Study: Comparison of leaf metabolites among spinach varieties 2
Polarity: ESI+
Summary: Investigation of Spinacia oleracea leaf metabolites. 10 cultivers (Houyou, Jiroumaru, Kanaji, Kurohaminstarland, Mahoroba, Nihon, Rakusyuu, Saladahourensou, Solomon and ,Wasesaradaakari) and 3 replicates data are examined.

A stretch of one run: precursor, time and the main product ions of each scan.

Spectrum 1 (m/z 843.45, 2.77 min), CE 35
517.25 (100), 794.41 (98), 648.02 (95), 828.73 (58), 521.97 (41)

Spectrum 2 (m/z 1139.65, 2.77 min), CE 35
1081.60 (100), 1121.57 (39), 1010.61 (4), 1053.58 (3), 1111.62 (3), 1082.54 (2)

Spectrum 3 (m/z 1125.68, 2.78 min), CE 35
1067.65 (100), 1066.60 (74), 1107.70 (31), 1106.65 (16), 995.68 (8), 996.70 (6), 1039.64 (5), 1097.64 (4), 1038.63 (3), 1096.66 (3)

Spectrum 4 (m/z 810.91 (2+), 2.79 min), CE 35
736.60 (100), 680.12 (48), 1164.52 (17), 787.98 (14), 666.12 (13), 1165.52 (10), 737.45 (9), 1065.50 (9), 1221.60 (8), 788.71 (7), 723.11 (7), 793.41 (6), 1222.57 (6), 994.46 (6), 722.36 (5), 1066.53 (4), 727.73 (4), 680.93 (4)

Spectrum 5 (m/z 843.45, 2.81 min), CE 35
832.59 (100)

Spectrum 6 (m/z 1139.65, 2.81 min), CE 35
1081.58 (100), 1121.57 (39), 1010.54 (5), 1053.67 (4), 1111.65 (3), 1122.62 (2), 1082.68 (2)

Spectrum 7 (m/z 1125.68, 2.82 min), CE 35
1067.73 (100), 1066.82 (52), 1107.66 (30), 1106.58 (9), 996.63 (8), 1065.90 (7), 995.51 (5), 1097.66 (5), 1039.76 (4), 865.58 (3), 1096.63 (2)

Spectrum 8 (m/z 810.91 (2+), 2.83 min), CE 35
736.57 (100), 679.88 (33), 680.50 (32), 788.15 (22), 1164.57 (20), 737.43 (14), 666.11 (13), 1165.58 (11), 722.37 (10), 1065.49 (9), 1221.64 (8), 723.08 (8), 793.27 (8), 1222.57 (5), 801.43 (4), 793.95 (4), 1066.58 (4), 994.45 (4)

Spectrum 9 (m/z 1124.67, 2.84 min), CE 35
1066.66 (100), 1065.68 (66), 1106.70 (28), 1105.64 (15), 995.75 (6), 994.60 (6), 1096.64 (3), 1038.72 (3), 864.57 (3), 1037.82 (3), 1095.74 (2), 1067.67 (2)

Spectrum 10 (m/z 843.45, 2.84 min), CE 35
826.05 (100), 715.24 (90), 760.39 (20)

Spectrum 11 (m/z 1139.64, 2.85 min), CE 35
1081.57 (100), 1121.59 (42), 1010.44 (5), 1053.64 (3), 1111.61 (3), 1082.66 (2)

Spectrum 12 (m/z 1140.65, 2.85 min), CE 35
1082.62 (100), 1122.59 (40), 1081.76 (17), 1011.63 (4), 1054.64 (4), 1112.63 (3)

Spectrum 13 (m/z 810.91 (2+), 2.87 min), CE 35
736.35 (100), 680.16 (94), 737.02 (76), 788.14 (29), 1164.52 (28), 666.06 (23), 722.67 (23), 1165.56 (15), 1065.52 (13), 1221.52 (13), 793.57 (9), 994.57 (7), 1222.57 (7), 1066.59 (6), 727.78 (6), 801.70 (6), 308.17 (5), 1166.62 (5)

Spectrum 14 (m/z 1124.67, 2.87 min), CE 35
1066.60 (100), 1065.64 (99), 1106.64 (26), 1105.65 (23), 994.57 (8), 995.64 (8), 1096.75 (4), 1038.79 (4), 1095.62 (3), 1037.67 (3), 863.50 (3), 864.51 (3), 898.61 (2)

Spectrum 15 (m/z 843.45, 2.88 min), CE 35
553.43 (100), 820.39 (31)

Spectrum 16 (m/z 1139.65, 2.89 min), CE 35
1081.58 (100), 1121.61 (39), 1010.47 (4), 1111.79 (3), 1053.69 (3), 1082.61 (3)

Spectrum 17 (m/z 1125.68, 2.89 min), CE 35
1067.70 (100), 1066.80 (58), 1107.69 (34), 1106.66 (11), 1065.87 (10), 996.63 (7), 995.68 (6), 1039.57 (5), 1097.78 (4), 1068.65 (3)

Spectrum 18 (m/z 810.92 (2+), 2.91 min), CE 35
736.29 (100), 737.07 (91), 680.12 (87), 788.08 (30), 1164.52 (30), 666.10 (21), 722.60 (19), 1165.55 (17), 1065.47 (16), 793.15 (13), 728.02 (12), 1066.46 (11), 801.70 (10), 994.50 (10), 1221.65 (9), 680.89 (8), 793.86 (8), 1222.69 (7)

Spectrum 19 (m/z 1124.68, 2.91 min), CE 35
1066.64 (100), 1065.68 (82), 1106.67 (25), 1105.66 (18), 994.60 (7), 995.68 (7), 1096.75 (4), 1038.62 (4), 1095.64 (3), 863.40 (2), 1037.62 (2), 864.64 (2)

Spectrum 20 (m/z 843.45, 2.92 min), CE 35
819.27 (100), 825.89 (94), 827.54 (42), 688.63 (38), 387.05 (32), 614.05 (21)

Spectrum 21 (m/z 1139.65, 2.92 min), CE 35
1081.60 (100), 1121.64 (38), 1010.56 (5), 1082.55 (4), 1053.60 (3), 1111.77 (3)

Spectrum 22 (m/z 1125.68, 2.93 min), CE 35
1067.63 (100), 1066.67 (53), 1107.68 (28), 1106.68 (16), 1065.94 (8), 996.54 (7), 1097.73 (5), 995.70 (4), 1039.73 (3), 1038.94 (2)

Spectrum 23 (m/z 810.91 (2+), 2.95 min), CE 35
736.60 (100), 679.81 (25), 680.46 (22), 1164.56 (15), 666.08 (13), 787.99 (12), 722.63 (11), 788.71 (9), 1165.50 (9), 737.49 (8), 1065.50 (7), 1221.53 (7), 727.62 (7), 793.12 (6), 1222.59 (5), 793.90 (4), 801.76 (3), 994.39 (3)

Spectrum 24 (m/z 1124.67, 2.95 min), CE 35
1066.64 (100), 1065.65 (77), 1106.67 (27), 1105.71 (17), 995.66 (8), 994.66 (7), 1038.71 (5), 1096.78 (4), 1037.64 (3), 1095.66 (3), 864.61 (2)

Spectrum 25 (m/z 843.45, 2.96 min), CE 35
624.54 (100), 825.36 (92), 809.34 (47), 551.75 (43), 811.21 (24), 545.15 (14)

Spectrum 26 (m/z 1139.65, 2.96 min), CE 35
1081.60 (100), 1121.60 (44), 1010.53 (6), 1082.67 (4), 1053.57 (4), 1111.67 (3)

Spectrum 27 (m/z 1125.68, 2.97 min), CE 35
1067.66 (100), 1066.76 (50), 1107.63 (31), 1106.61 (12), 996.71 (8), 1065.91 (6), 1097.67 (5), 1039.76 (5), 995.58 (4), 865.60 (3)

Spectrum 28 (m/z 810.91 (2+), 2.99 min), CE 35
736.37 (100), 737.03 (76), 680.08 (73), 788.05 (30), 1164.56 (24), 666.09 (18), 722.63 (15), 1221.60 (11), 793.60 (11), 1165.54 (10), 1065.42 (10), 1222.59 (8), 994.43 (8), 681.01 (7), 728.13 (5), 1066.53 (5), 789.03 (4), 456.27 (4)

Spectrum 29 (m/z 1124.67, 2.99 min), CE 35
1066.67 (100), 1065.78 (84), 1106.65 (30), 1105.67 (14), 995.64 (9), 994.60 (5), 1096.75 (4), 1038.67 (4), 1037.79 (3), 864.56 (3), 1095.66 (3), 863.51 (2)

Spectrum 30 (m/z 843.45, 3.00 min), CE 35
820.51 (100), 713.86 (43)

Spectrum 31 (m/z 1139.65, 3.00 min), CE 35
1081.58 (100), 1121.62 (37), 1111.63 (3), 1010.63 (2), 1082.57 (2), 1053.52 (2)

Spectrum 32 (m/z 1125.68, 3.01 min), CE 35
1067.69 (100), 1066.84 (36), 1107.71 (29), 996.71 (7), 1106.76 (5), 1039.70 (5), 1097.80 (4), 995.70 (4), 1068.54 (2)

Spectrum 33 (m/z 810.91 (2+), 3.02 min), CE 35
736.57 (100), 680.07 (50), 1164.55 (18), 666.12 (14), 722.62 (14), 787.91 (11), 788.57 (10), 1165.58 (10), 793.54 (7), 1065.43 (7), 1221.55 (7), 737.44 (7), 681.02 (6), 728.22 (5), 994.36 (4), 1222.49 (4), 1066.40 (4), 1166.67 (2)

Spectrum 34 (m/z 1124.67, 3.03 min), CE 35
1066.61 (100), 1065.58 (48), 1106.65 (26), 1105.66 (9), 995.65 (6), 1038.65 (3), 994.54 (3), 1096.65 (3), 864.55 (3), 1067.67 (2)

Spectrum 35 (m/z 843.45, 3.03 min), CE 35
769.16 (100), 682.61 (97), 827.47 (97), 834.16 (57)

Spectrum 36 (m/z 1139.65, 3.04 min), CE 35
1081.61 (100), 1121.65 (36), 1010.60 (4), 1053.53 (3), 1082.65 (3), 1111.62 (3)

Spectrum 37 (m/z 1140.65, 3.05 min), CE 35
1082.66 (100), 1122.75 (47), 1081.80 (31), 1121.72 (8), 1011.65 (4), 1112.69 (3), 1054.69 (3), 915.49 (2), 1083.76 (2)

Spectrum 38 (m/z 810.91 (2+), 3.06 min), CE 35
736.29 (100), 737.07 (96), 680.51 (55), 679.84 (46), 1164.58 (28), 788.20 (27), 722.46 (19), 1165.57 (17), 1221.55 (16), 1065.61 (13), 727.96 (12), 665.94 (11), 723.33 (9), 793.37 (9), 666.68 (8), 1222.65 (7), 801.58 (7), 1166.62 (6)

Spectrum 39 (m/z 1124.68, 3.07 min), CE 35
1066.65 (100), 1065.67 (97), 1106.70 (27), 1105.65 (22), 994.61 (8), 995.67 (7), 1038.66 (4), 1096.68 (4), 1037.72 (3), 1095.66 (3), 863.43 (3), 1067.73 (2), 898.64 (2)

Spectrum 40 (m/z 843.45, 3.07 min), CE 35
735.22 (100)

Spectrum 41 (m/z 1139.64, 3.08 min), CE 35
1081.57 (100), 1121.59 (40), 1010.60 (4), 1082.74 (3), 1053.59 (2), 1122.48 (2)

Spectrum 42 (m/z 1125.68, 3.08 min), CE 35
1067.71 (100), 1066.86 (41), 1107.72 (31), 1106.87 (9), 996.71 (8), 995.45 (5), 1039.72 (4), 1065.84 (4), 1097.74 (3), 865.65 (2), 864.50 (2)

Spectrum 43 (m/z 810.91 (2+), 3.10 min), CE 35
736.58 (100), 679.85 (29), 680.52 (23), 788.11 (20), 1164.51 (16), 1165.59 (9), 1065.43 (8), 793.63 (8), 737.41 (8), 665.84 (8), 722.38 (8), 666.52 (7), 723.02 (7), 1221.59 (7), 727.73 (6), 801.71 (5), 1222.54 (4), 994.40 (4)

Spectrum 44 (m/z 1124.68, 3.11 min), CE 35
1066.63 (100), 1065.67 (39), 1106.75 (26), 1105.78 (10), 995.70 (7), 1096.79 (5), 994.64 (4), 1038.68 (3), 1062.84 (2)

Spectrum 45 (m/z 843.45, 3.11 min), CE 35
810.53 (100)

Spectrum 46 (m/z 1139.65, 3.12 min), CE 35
1081.57 (100), 1121.62 (41), 1010.56 (5), 1053.69 (3), 1082.61 (3), 1111.73 (3)

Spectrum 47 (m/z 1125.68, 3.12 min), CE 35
1067.67 (100), 1066.67 (27), 1107.76 (25), 1106.84 (7), 996.67 (7), 1039.66 (4), 1097.64 (3), 995.61 (3), 1065.66 (2)

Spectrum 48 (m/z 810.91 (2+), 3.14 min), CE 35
736.99 (100), 736.33 (96), 679.78 (53), 680.49 (40), 788.11 (32), 1164.45 (25), 666.03 (22), 1165.51 (17), 722.45 (16), 793.53 (15), 723.08 (13), 1065.48 (13), 1221.58 (12), 801.76 (10), 994.40 (9), 1066.47 (7), 1222.58 (7), 727.60 (5)

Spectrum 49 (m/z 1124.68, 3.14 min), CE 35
1066.67 (100), 1065.75 (30), 1106.66 (28), 995.68 (7), 1105.68 (4), 1096.73 (4), 1038.74 (3), 994.64 (3)

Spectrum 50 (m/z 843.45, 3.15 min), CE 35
649.28 (100), 605.22 (92), 588.92 (30)

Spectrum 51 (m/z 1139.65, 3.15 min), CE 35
1081.65 (100), 1121.62 (36), 1010.58 (4), 1053.60 (3), 1082.62 (3), 1111.60 (3)

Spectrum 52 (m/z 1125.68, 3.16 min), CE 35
1067.65 (100), 1066.59 (46), 1107.69 (25), 1106.63 (8), 996.69 (7), 995.65 (4), 1097.60 (4), 1039.74 (3), 865.51 (2)

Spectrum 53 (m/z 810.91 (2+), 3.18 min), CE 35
736.28 (100), 737.00 (93), 679.88 (50), 680.50 (40), 1164.52 (31), 666.08 (22), 788.57 (19), 722.46 (16), 787.89 (16), 1165.48 (15), 793.19 (14), 1065.43 (14), 723.13 (13), 1221.56 (13), 727.86 (9), 794.09 (8), 994.37 (7), 1066.57 (6)

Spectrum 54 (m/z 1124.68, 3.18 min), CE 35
1066.62 (100), 1065.66 (56), 1106.68 (26), 1105.72 (13), 995.58 (7), 994.60 (5), 1038.60 (4), 1096.73 (3), 863.39 (2), 1037.60 (2)

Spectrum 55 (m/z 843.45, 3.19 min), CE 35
826.02 (100), 359.34 (68), 658.56 (53), 443.57 (40)

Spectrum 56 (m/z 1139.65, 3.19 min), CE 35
1081.62 (100), 1121.60 (39), 1010.59 (5), 1053.53 (4), 1111.53 (4), 1082.78 (3)

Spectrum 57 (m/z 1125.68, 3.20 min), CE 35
1067.65 (100), 1066.76 (38), 1107.70 (24), 1106.90 (10), 1065.99 (8), 996.67 (7), 1097.59 (6), 1039.69 (4), 995.54 (4), 865.57 (2), 1068.72 (2)

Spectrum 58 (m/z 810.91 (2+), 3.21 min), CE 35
736.59 (100), 680.12 (50), 788.19 (20), 1164.56 (17), 666.13 (15), 722.68 (14), 793.25 (11), 1165.60 (10), 737.47 (9), 1065.58 (8), 1221.64 (8), 727.79 (5), 681.04 (5), 994.45 (5), 1222.61 (4), 1066.59 (3), 794.07 (3), 456.28 (3)

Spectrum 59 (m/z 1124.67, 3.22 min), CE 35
1066.66 (100), 1065.71 (60), 1106.69 (25), 1105.68 (13), 995.74 (7), 994.64 (4), 1038.74 (4), 1096.64 (3), 1095.71 (2), 1037.70 (2), 1067.56 (2)

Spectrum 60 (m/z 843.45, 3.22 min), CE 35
584.40 (100), 739.56 (90), 800.69 (64), 843.76 (27), 605.24 (22), 623.55 (8)
